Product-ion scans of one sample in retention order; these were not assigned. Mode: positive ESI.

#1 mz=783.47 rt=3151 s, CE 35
peak 505.21 / 999; peak 519.29 / 785; peak 559.29 / 92; peak 491.31 / 62

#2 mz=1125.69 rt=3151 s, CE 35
peak 1067.63 / 999; peak 1107.55 / 315; peak 1066.83 / 310; peak 996.59 / 64

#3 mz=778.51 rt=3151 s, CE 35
peak 719.39 / 999; peak 666.34 / 260; peak 659.57 / 250; peak 595.40 / 245; peak 630.30 / 238;
peak 497.43 / 212; peak 281.09 / 145; peak 503.65 / 130; peak 521.40 / 117; peak 300.63 / 103;
peak 760.64 / 101; peak 760.03 / 99; peak 446.39 / 95; peak 430.02 / 91; peak 431.17 / 89;
peak 522.38 / 80; peak 584.93 / 74; peak 265.62 / 73; peak 423.55 / 66; peak 429.08 / 65;
peak 372.65 / 65; peak 742.10 / 65; peak 759.43 / 63; peak 295.92 / 61; peak 486.69 / 61;
peak 487.43 / 60; peak 223.22 / 60; peak 455.42 / 57

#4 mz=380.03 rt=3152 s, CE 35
peak 311.89 / 999

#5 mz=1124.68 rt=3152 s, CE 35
peak 1066.64 / 999; peak 1065.71 / 456; peak 1106.61 / 260; peak 1105.67 / 91; peak 995.61 / 77;
peak 1038.68 / 44

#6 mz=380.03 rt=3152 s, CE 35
peak 311.88 / 999

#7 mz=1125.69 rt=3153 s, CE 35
peak 1067.61 / 999; peak 1107.60 / 269; peak 1066.68 / 242; peak 996.55 / 67; peak 1039.62 / 41

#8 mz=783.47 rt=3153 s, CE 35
peak 505.19 / 999; peak 519.22 / 680; peak 559.30 / 77; peak 491.29 / 60; peak 621.36 / 44

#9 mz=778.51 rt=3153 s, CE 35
peak 719.33 / 999; peak 595.44 / 263; peak 659.46 / 186; peak 742.15 / 163; peak 281.00 / 156;
peak 630.27 / 140; peak 497.33 / 110; peak 355.21 / 99; peak 760.00 / 98; peak 521.31 / 93;
peak 728.48 / 91; peak 445.61 / 82; peak 761.74 / 81; peak 479.37 / 70; peak 597.58 / 63;
peak 584.39 / 58; peak 357.04 / 57; peak 370.46 / 52; peak 732.14 / 50; peak 573.09 / 50;
peak 282.92 / 49; peak 760.60 / 45; peak 715.07 / 44; peak 692.29 / 44; peak 498.51 / 43;
peak 698.37 / 41

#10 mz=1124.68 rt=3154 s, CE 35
peak 1066.59 / 999; peak 1106.47 / 274; peak 1065.78 / 183; peak 995.64 / 60; peak 1096.70 / 40

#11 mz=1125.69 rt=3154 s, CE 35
peak 1067.59 / 999; peak 1066.57 / 731; peak 1107.69 / 239; peak 1106.77 / 167; peak 996.60 / 66;
peak 995.62 / 62; peak 1039.63 / 46; peak 1097.68 / 40

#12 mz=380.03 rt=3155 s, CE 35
peak 311.92 / 999

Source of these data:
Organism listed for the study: Arabidopsis thaliana
Acquired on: LTQ-FT (Thermo Fisher Scientific)
Run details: organism: Arabidopsis thaliana; tissue: leaf; genotype: wild-type; isolate: KDRI2022_SE20_AT0001
Study: Arabidopsis thaliana leaf metabolite analysis for a software test
